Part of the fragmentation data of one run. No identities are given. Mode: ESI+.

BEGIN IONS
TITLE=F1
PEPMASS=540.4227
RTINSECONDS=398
169.0272 11
218.9081 12
233.0329 13
245.1102 12
303.0151 11
340.3123 61
448.9908 11
454.0825 11
538.8323 11
540.4238 100
END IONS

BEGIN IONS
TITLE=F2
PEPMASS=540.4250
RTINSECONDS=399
109.0768 14
123.0937 24
253.8275 14
284.2584 25
311.1591 16
334.9529 14
340.3161 59
480.3179 15
497.2778 24
540.4280 100
END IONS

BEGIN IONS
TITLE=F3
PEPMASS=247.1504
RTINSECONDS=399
84.9286 12
108.0231 20
123.9820 9
124.0620 100
125.0661 38
148.0651 23
174.9500 7
185.1034 10
206.8722 8
247.1507 15
END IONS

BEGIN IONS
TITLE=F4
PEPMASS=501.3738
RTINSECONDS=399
80.9145 13
99.0509 12
139.0549 11
237.0979 12
267.1514 14
283.1816 14
313.1404 12
347.1386 12
442.4698 14
501.3691 100
END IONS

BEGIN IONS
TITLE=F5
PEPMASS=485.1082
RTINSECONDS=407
133.0782 17
172.9210 14
226.8874 13
236.1169 15
283.1581 14
291.0569 14
331.1649 15
429.3301 14
482.2892 15
485.1089 100
END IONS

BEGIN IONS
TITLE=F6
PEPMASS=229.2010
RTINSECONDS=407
79.0244 11
83.0566 14
85.0712 28
107.0338 11
126.9699 13
133.9054 12
147.0955 13
149.0785 13
168.9592 13
229.2015 100
END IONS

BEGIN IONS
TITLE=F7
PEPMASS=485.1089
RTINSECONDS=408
82.9282 2
183.1978 3
248.9787 2
287.1458 2
311.2407 2
329.0157 2
467.2823 2
468.3376 2
483.2735 2
485.1099 100
END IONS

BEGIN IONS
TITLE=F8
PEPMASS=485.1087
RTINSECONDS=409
80.9193 1
109.0381 1
309.1488 1
335.7695 1
350.7466 1
369.2510 1
370.9810 2
448.9267 1
483.0839 1
485.1091 100
END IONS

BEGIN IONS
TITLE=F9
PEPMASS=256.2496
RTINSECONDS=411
82.9140 15
125.0071 12
137.1075 9
161.1123 10
173.9544 12
181.0705 8
199.0076 15
209.0278 9
216.0807 11
256.2500 100
END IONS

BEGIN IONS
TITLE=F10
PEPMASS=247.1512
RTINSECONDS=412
109.0514 5
124.0625 100
125.0629 21
144.9751 4
148.0638 9
189.1142 5
203.1187 5
205.0936 7
212.7960 4
247.1530 18
END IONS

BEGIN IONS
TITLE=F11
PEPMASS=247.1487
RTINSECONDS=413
124.0612 100
125.0671 9
148.0660 7
157.0769 7
165.0923 9
189.0926 5
203.1221 14
206.1271 7
207.1272 5
247.1492 14
END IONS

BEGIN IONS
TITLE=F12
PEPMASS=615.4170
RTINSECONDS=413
138.0391 59
170.0016 75
228.8879 93
235.0875 66
265.2467 59
267.9276 73
315.0220 61
472.7595 68
500.6781 70
613.2795 100
END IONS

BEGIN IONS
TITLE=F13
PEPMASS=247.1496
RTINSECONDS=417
99.0526 5
107.0371 4
124.0625 100
125.0668 4
148.0647 12
185.1065 4
189.0964 7
206.1245 6
212.1270 5
247.1509 11
END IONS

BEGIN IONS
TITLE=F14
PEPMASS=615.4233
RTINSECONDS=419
155.0472 12
228.8940 22
246.9041 13
251.1133 14
266.8302 12
410.9579 22
457.8441 13
577.2714 14
613.3185 16
615.4236 100
END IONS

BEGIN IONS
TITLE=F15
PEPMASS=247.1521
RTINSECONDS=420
124.0620 100
125.0700 13
141.1064 4
148.0655 4
165.0933 8
185.1134 4
186.1174 3
205.1793 3
212.1309 4
247.1494 10
END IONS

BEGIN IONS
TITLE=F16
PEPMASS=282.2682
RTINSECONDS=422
83.0539 20
121.0756 21
132.9579 14
138.9884 19
149.1084 17
153.1391 16
163.0874 15
212.1793 17
243.0778 22
282.2681 100
END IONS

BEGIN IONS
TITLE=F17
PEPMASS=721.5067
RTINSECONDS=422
97.0355 8
259.0220 11
472.0440 10
484.8583 10
489.8442 8
536.3780 9
640.4879 9
659.4810 8
678.8297 8
721.5074 100
END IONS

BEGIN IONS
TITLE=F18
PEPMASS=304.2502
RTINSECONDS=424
135.0912 10
163.0908 11
167.0160 10
175.0132 11
181.8922 10
245.0232 9
267.8833 10
297.9901 11
302.3007 10
304.2537 100
END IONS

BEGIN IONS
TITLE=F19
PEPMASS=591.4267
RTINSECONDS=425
145.0270 19
158.0692 11
164.9943 10
247.1623 13
274.9093 13
338.2295 11
411.3536 100
412.3670 33
413.3584 21
589.4282 13
END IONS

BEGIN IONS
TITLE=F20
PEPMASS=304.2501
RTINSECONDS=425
83.0519 4
173.1164 5
244.9461 5
258.9182 4
263.1455 5
264.0857 5
284.2569 7
302.1811 5
302.2900 5
304.2510 100
END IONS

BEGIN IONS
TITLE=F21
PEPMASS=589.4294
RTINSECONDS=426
270.1216 7
405.1029 8
411.3542 34
412.3597 10
413.3711 8
429.4128 8
564.0244 8
584.5157 10
586.0522 8
589.4271 100
END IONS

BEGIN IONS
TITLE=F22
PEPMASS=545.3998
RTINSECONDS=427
190.9001 11
191.0269 12
209.0576 11
221.0782 13
263.0576 12
287.0978 13
316.7650 12
375.8560 12
504.9915 14
545.3972 100
END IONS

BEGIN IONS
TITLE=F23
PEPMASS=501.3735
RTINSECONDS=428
80.9111 8
115.0527 8
248.0407 9
370.9424 8
388.0379 9
419.0485 9
455.2287 8
498.2733 7
499.2169 13
501.3722 100
END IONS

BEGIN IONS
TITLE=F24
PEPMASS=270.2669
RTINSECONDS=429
80.9154 6
97.0368 8
110.9830 8
151.0890 8
171.0108 7
197.0585 10
235.1930 7
236.1015 8
246.9732 9
270.2685 100
END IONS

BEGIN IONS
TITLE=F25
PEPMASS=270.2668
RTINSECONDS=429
83.0548 3
83.9792 3
88.0447 3
107.0569 4
147.0980 4
155.0549 4
173.1124 3
215.0869 4
229.0335 4
270.2664 100
END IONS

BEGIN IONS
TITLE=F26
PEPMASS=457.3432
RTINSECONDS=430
90.9487 9
159.1015 10
164.1290 8
235.1230 8
239.1136 8
362.0225 8
401.0476 8
418.9865 9
423.4114 8
457.3471 100
END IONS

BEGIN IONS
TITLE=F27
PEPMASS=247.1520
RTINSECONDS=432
124.0625 100
125.0647 5
148.0671 3
189.0947 4
190.0999 4
212.1284 13
221.1354 6
247.1522 21
END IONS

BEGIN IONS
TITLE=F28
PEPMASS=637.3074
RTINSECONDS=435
131.0626 10
141.0690 11
147.0967 11
249.1081 10
295.0980 10
337.0142 22
338.0144 15
518.9817 9
581.2476 48
637.3058 100
END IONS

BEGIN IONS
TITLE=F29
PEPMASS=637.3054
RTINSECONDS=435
147.0938 7
295.0960 4
336.9593 4
337.0127 35
393.0834 20
525.1768 12
526.1836 11
581.2424 28
582.2548 9
637.3060 100
END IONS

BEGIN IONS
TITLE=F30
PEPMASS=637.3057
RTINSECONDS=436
147.0939 5
239.0297 4
337.0125 25
393.0818 11
469.1200 4
525.1776 15
526.1842 4
581.2431 46
582.2438 11
637.3066 100
END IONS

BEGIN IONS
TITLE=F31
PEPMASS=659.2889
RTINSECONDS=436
129.0653 1
138.0670 1
172.0740 1
216.9021 1
249.1020 1
468.3450 2
524.8996 1
527.1708 1
610.9254 1
659.2892 100
END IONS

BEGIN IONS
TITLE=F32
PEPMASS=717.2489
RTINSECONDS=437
82.9152 13
192.9938 13
353.2646 14
451.1924 14
657.2672 13
659.2939 100
660.2958 31
715.2709 14
715.4788 15
717.2397 48
END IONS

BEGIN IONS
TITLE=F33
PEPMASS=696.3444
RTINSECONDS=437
337.0165 9
394.0802 3
581.2489 6
637.3022 15
638.3089 4
659.2866 100
660.2903 20
END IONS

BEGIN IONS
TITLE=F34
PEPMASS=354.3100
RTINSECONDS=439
76.9728 19
83.0549 19
181.0639 18
207.1211 17
313.2820 45
314.2874 18
318.9341 17
331.2909 100
332.3005 35
354.3103 67
END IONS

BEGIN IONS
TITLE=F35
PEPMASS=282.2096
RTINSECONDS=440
134.0721 15
168.0457 13
191.1062 8
196.0589 8
198.8438 7
210.1110 13
223.0749 8
243.9417 8
280.1741 7
282.2077 100
END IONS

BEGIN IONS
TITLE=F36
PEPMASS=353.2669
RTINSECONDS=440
147.0642 14
158.9428 9
212.1279 11
275.2275 9
283.2328 11
312.1126 9
313.2834 16
331.2920 100
346.9073 9
351.1369 11
END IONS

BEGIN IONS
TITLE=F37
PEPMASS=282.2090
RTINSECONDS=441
80.9170 19
81.0421 11
95.0573 13
125.0351 15
134.0742 33
143.1224 9
180.8792 9
210.1113 16
223.0782 9
282.2096 100
END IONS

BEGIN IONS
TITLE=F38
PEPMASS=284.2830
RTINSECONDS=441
82.9134 12
84.0532 6
95.0570 8
115.0513 10
123.0529 6
134.0736 7
135.9442 6
137.0332 7
225.0966 6
284.2813 100
END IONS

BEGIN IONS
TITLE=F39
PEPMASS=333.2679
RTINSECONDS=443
80.9180 28
95.0568 9
132.9594 9
192.0512 9
202.8605 11
285.7456 10
292.0794 13
313.9009 9
331.1842 10
333.2694 100
END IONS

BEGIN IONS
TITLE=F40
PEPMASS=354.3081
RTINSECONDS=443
85.0748 11
97.0707 12
99.0361 17
101.0154 36
117.0493 17
135.0618 12
313.2809 67
314.2798 25
331.2932 100
354.3123 60
END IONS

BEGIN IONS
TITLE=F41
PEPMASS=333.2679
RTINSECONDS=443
99.0888 5
146.9379 7
156.9956 6
210.0341 6
264.2271 6
277.1248 5
277.1551 5
308.8865 5
313.2433 7
333.2664 100
END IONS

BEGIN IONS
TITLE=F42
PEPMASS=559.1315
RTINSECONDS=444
107.9400 11
261.0444 10
267.1043 10
277.1230 10
301.2002 13
383.2058 10
401.2220 11
525.1124 11
556.2000 12
559.1328 100
END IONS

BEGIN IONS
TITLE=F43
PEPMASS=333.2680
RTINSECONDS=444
123.0627 14
169.0729 11
179.0975 14
184.0124 11
217.0637 12
221.2102 12
290.8845 11
313.1851 14
331.2087 13
333.2678 100
END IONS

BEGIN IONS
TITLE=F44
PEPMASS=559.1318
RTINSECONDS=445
164.0447 2
165.1412 2
181.0652 3
195.0754 3
223.0505 5
268.9850 2
283.0323 2
301.1997 22
302.2053 3
559.1288 100
END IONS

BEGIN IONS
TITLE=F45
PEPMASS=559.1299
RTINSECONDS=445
207.0126 2
225.0435 2
279.1395 1
301.0549 2
301.2025 12
302.2100 3
372.0919 2
395.1933 1
557.2902 3
559.1310 100
END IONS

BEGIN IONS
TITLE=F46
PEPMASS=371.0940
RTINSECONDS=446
80.9174 13
149.0213 14
248.9696 9
266.9884 34
267.9871 16
284.9985 33
285.9995 9
301.1990 10
355.0604 100
356.0603 28
END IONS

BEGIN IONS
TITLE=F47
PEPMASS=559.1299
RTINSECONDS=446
123.0193 1
223.0473 1
225.0298 1
301.1999 6
373.0900 2
374.0952 1
557.2400 1
557.3140 1
557.4075 1
559.1305 100
END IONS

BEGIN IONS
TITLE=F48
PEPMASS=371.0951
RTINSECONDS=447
75.0128 14
144.0410 16
189.0356 15
266.9861 54
284.9952 20
301.1959 23
355.0627 100
356.0633 60
369.1804 44
369.2621 31
END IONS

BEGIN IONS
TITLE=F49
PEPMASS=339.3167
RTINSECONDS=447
85.0702 100
107.0595 75
121.0773 77
125.1073 75
128.0829 57
149.1086 72
209.1660 78
223.1866 65
303.2954 99
321.3070 92
END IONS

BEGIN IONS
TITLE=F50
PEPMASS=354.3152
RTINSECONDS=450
76.9749 23
80.9180 38
89.0126 26
99.0347 41
113.0521 44
216.9089 22
313.2838 79
331.2955 100
332.2947 45
354.3140 88
END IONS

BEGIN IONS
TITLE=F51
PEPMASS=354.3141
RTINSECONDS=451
74.9935 20
97.0726 11
139.1237 11
174.9971 12
295.2694 11
313.2808 49
314.2925 32
331.2911 100
332.2983 18
352.3347 11
END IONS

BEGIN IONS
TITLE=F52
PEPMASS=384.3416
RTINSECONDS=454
114.0648 18
128.0801 7
135.0905 7
151.0491 6
154.1133 6
296.2818 7
303.2999 10
321.3055 11
338.3309 100
339.3399 11
END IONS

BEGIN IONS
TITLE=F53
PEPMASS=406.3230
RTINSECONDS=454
198.9895 11
218.1009 8
263.1172 7
270.1418 9
320.9601 9
321.2039 9
360.3134 17
362.3155 8
401.2445 10
406.3244 100
END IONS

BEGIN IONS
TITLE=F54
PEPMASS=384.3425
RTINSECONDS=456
95.0184 10
104.9650 9
114.0650 11
119.0133 11
205.0321 8
303.2955 16
324.0006 8
338.3334 100
339.3301 21
384.3380 16
END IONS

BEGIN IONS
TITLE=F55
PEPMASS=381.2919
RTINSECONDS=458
80.9206 19
83.0540 15
97.0381 17
203.0009 14
207.0122 16
221.1003 14
234.0171 17
267.1195 19
346.1844 15
381.2913 100
END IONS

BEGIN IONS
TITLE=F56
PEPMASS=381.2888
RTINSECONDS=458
80.9180 12
121.0734 11
145.0623 12
176.0126 11
207.0476 11
213.9726 12
298.9432 16
337.0260 11
338.3295 27
381.2880 100
END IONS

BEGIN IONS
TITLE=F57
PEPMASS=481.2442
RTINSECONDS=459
82.9184 10
149.1102 8
184.8700 21
216.9204 13
257.1789 11
307.0640 8
416.1993 10
424.9486 8
479.2477 10
481.2436 100
END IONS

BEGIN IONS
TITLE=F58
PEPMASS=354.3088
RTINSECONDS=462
74.9945 8
86.0751 8
101.0134 7
117.0463 11
131.0628 10
295.2739 12
313.2782 27
314.2802 8
331.2933 100
332.2954 22
END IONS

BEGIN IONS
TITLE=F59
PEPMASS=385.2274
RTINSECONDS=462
93.0051 10
107.9405 10
156.9353 11
190.0642 13
293.2104 11
338.3334 50
341.1259 11
383.1007 10
383.1389 17
385.2264 100
END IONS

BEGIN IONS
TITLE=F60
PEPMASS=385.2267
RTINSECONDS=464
85.0671 14
123.0160 15
139.0526 12
184.8693 15
196.0116 11
338.3311 26
339.3365 14
383.1653 19
383.2786 11
385.2312 100
END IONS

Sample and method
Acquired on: maXis
Sample: run type: blank
Data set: 20200205 FecalKit LCMS Evaluation
Keywords: fecal, swabs
